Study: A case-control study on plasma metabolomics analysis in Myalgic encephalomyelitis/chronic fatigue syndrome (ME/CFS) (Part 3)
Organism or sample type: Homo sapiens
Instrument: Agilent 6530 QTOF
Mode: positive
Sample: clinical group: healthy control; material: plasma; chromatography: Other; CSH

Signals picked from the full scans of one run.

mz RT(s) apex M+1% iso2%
267.255 749 1.0e4 - -
1462.210 749 3.1e3 - -
300.284 750 4.2e3 - -
255.236 751 9.2e3 - -
303.307 751 2.6e3 - -
160.086 751 2.5e3 - -
408.247 751 2.4e3 - -
159.028 752 2.9e3 - -
283.262 752 3.1e3 - -
368.270 753 6.7e3 - -
281.164 753 4.4e3 - -
518.885 753 3.2e3 - -
352.248 753 9.4e3 - -
381.282 753 7.0e3 - -
302.145 754 3.2e3 - -
406.253 754 3.0e3 - -
329.252 754 2.8e3 - -
256.820 754 2.7e3 - -
235.235 754 2.7e3 - -
252.227 754 6.6e3 - -
464.373 755 9.3e3 - -
523.881 755 5.7e3 - -
342.195 755 2.5e3 - -
390.283 756 3.9e3 - -
413.267 756 4.7e3 - -
465.377 756 4.4e3 - -
494.408 756 3.2e3 - -
353.247 756 2.6e3 - -
752.565 756 2.5e3 - -
547.927 757 1.2e4 - -
464.368 757 7.6e3 - -
419.315 757 5.0e3 - -
134.099 757 3.8e3 - -
177.130 757 2.9e3 - -
524.882 757 2.7e3 - -
544.922 757 2.7e3 - -
281.168 757 2.6e3 - -
263.078 757 2.5e3 - -
153.137 758 7.2e3 - -
535.911 758 6.9e3 24 -
249.252 758 6.7e3 - -
242.225 758 6.3e3 - -
606.974 758 6.0e3 - -
522.594 758 5.3e3 40 -
533.905 758 4.4e3 46 -
520.885 758 4.0e3 - -
578.942 758 3.7e3 - -
408.155 758 3.5e3 - -
548.446 758 2.8e3 - -
579.942 758 2.5e3 - -
778.594 758 2.5e3 - -
506.417 758 1.2e4 43 -
534.447 758 5.4e3 53 -
263.267 758 4.1e3 - -
344.231 758 3.4e3 - -
456.231 758 3.1e3 - -
332.330 759 1.2e4 - -
146.154 759 1.1e4 - -
559.949 759 9.0e3 48 -
486.357 759 5.7e3 - -
545.931 759 4.8e3 - -
388.262 759 4.8e3 - -
305.158 759 3.6e3 - -
312.360 759 3.4e3 - -
696.652 759 3.3e3 - -
261.131 759 1.2e4 - -
150.091 759 1.0e4 - -
217.104 759 1.0e4 - -
134.103 759 7.2e3 - -
668.619 759 5.0e3 51 -
284.328 759 4.3e3 - -
151.100 759 2.8e3 - -
126.105 759 2.5e3 - -
178.121 760 8.4e3 - -
302.148 760 5.0e3 - -
216.921 760 3.9e3 - -
205.189 760 3.4e3 - -
206.893 760 2.7e3 - -
317.116 761 4.3e3 - -
138.126 761 6.3e3 - -
214.089 761 5.7e3 - -
218.120 761 3.7e3 - -
411.182 762 4.8e3 - -
224.128 762 4.2e3 - -
352.108 762 3.9e3 - -
924.017 762 2.8e3 - -
338.092 763 1.1e4 - -
280.164 763 4.9e3 - -
748.041 764 2.7e3 - -
272.260 764 4.4e3 - -
205.088 765 6.6e3 - -
120.090 765 2.5e3 - -
275.277 766 4.3e3 - -
224.131 767 3.3e3 - -
222.113 767 2.9e3 - -
267.247 767 2.8e3 - -
150.109 767 2.8e3 - -
217.108 767 3.5e3 - -
301.286 767 2.4e3 - -
506.419 768 2.7e3 - -
550.627 768 6.1e3 41 15
146.154 769 2.7e3 - -
253.237 769 5.0e3 - -
256.172 769 3.1e3 - -
135.083 770 5.5e3 - -
140.079 770 2.9e3 - -
258.100 771 6.4e3 - -
200.075 771 5.8e3 - -
263.082 771 2.4e3 - -
228.108 771 4.1e3 - -
218.124 771 3.3e3 - -
162.115 772 3.9e3 - -
380.277 772 3.0e3 - -
217.107 773 2.9e3 - -
301.292 773 2.5e3 - -
127.072 773 2.4e3 - -
148.086 773 2.8e3 - -
368.423 773 2.6e3 - -
228.106 774 4.6e3 - -
419.317 774 2.6e3 - -
390.288 774 2.4e3 - -
239.149 775 6.8e3 - -
130.100 775 4.1e3 - -
383.326 776 2.7e3 - -
406.131 776 2.6e3 - -
258.098 776 6.5e3 - -
301.289 776 2.5e3 - -
212.190 777 5.0e3 - -
152.050 777 2.9e3 - -
212.137 778 3.2e3 - -
344.228 778 2.7e3 - -
272.259 778 4.5e3 - -
748.039 778 3.5e3 - -
250.987 780 1.0e4 - -
125.094 780 7.0e3 - -
168.119 780 2.9e3 - -
120.091 781 3.0e3 - -
380.278 782 3.3e3 - -
276.196 783 3.7e3 - -
256.174 783 3.2e3 - -
200.077 783 4.9e3 - -
253.233 783 2.9e3 - -
237.168 783 2.4e3 - -
162.113 784 3.2e3 - -
136.064 784 2.8e3 - -
283.262 785 4.3e3 - -
167.013 786 8.8e3 - -
300.146 787 1.1e4 - -
241.222 787 3.8e3 - -
125.095 789 6.8e3 - -
162.118 789 3.3e3 - -
272.262 789 5.2e3 - -
165.113 789 4.7e3 - -
224.124 789 2.9e3 - -
217.107 789 2.9e3 - -
239.146 790 4.2e3 - -
226.210 790 4.0e3 - -
383.331 790 2.5e3 - -
136.070 791 2.9e3 - -
162.114 791 2.9e3 - -
159.031 792 2.4e3 - -
453.226 792 3.7e3 - -
150.106 793 2.4e3 - -
228.108 794 3.5e3 - -
350.252 794 3.1e3 - -
120.095 794 2.7e3 - -
146.151 794 2.4e3 - -
237.176 795 2.9e3 - -
218.121 795 3.2e3 - -
139.122 796 3.6e3 - -
256.171 796 2.9e3 - -
226.213 797 2.7e3 - -
140.077 797 3.6e3 - -
126.101 797 2.6e3 - -
453.229 798 3.0e3 - -
226.207 799 3.1e3 - -
380.281 799 2.9e3 - -
196.128 800 2.6e3 - -
272.258 800 4.1e3 - -
241.219 802 4.4e3 - -
139.054 802 3.0e3 - -
350.250 802 3.5e3 - -
162.117 802 3.2e3 - -
242.123 804 4.9e3 - -
308.209 804 2.6e3 - -
123.081 804 2.5e3 - -
167.104 805 3.3e3 - -
214.090 806 4.8e3 - -
350.300 806 3.0e3 - -
120.086 806 2.8e3 - -
139.120 807 4.2e3 - -
130.099 807 3.6e3 - -
224.127 807 3.1e3 - -
255.230 808 3.9e3 - -
152.049 808 3.5e3 - -
237.174 808 3.2e3 - -
218.124 809 3.0e3 - -
144.175 809 3.0e3 - -
151.097 810 8.1e3 - -
228.105 810 4.9e3 - -
162.116 810 4.5e3 - -
173.076 810 2.5e3 - -
239.149 810 8.8e3 - -
368.424 810 7.7e3 - -
256.174 810 5.9e3 - -
463.351 810 4.0e3 - -
217.107 810 3.9e3 - -
196.131 810 3.8e3 - -
173.078 810 3.3e3 - -
430.384 810 3.2e3 - -
127.079 810 3.0e3 - -
668.619 810 2.6e3 - -
272.263 811 4.7e3 - -
391.284 811 4.7e3 - -
214.093 811 3.3e3 - -
301.143 811 7.5e3 - -
226.211 812 3.4e3 - -
696.650 812 2.5e3 - -
135.082 812 4.4e3 - -
222.115 814 2.4e3 - -
228.108 815 3.1e3 - -
453.226 816 2.9e3 - -
276.196 816 3.3e3 - -
167.098 816 2.7e3 - -
270.024 817 2.5e3 - -
301.143 817 6.0e3 - -
206.090 818 3.0e3 - -
308.207 820 2.4e3 - -
224.132 821 3.0e3 - -
283.261 821 4.7e3 - -
231.143 821 2.5e3 - -
168.119 822 2.4e3 - -
125.089 822 7.5e3 - -
138.125 822 5.2e3 - -
135.083 823 3.9e3 - -
163.092 823 2.5e3 - -
255.232 823 5.0e3 - -
242.124 823 4.9e3 - -
189.059 823 3.0e3 - -
133.141 823 2.6e3 - -
151.098 824 4.5e3 - -
270.020 825 2.5e3 - -
350.251 825 4.2e3 - -
283.263 826 3.6e3 - -
167.103 826 2.5e3 - -
352.252 826 2.4e3 - -
391.281 826 3.8e3 - -
350.300 826 3.6e3 - -
152.049 826 3.4e3 - -
324.205 827 2.6e3 - -
125.087 827 7.2e3 - -
162.120 828 2.8e3 - -
239.151 828 4.9e3 - -
123.083 829 2.5e3 - -
224.127 829 2.8e3 - -
383.331 829 2.5e3 - -
212.190 830 3.6e3 - -
130.101 830 2.9e3 - -
140.077 830 2.8e3 - -
253.231 830 2.5e3 - -
258.103 832 5.3e3 - -
228.207 832 2.7e3 - -
226.210 833 4.0e3 - -
239.149 833 6.1e3 - -
123.086 834 3.5e3 - -
218.125 834 3.1e3 - -
308.206 834 3.1e3 - -
222.117 834 2.8e3 - -
256.173 834 2.6e3 - -
224.131 835 2.9e3 - -
253.236 835 2.4e3 - -
217.106 835 2.4e3 - -
125.094 836 6.5e3 - -
162.112 836 2.5e3 - -
224.127 836 2.4e3 - -
241.216 837 3.6e3 - -
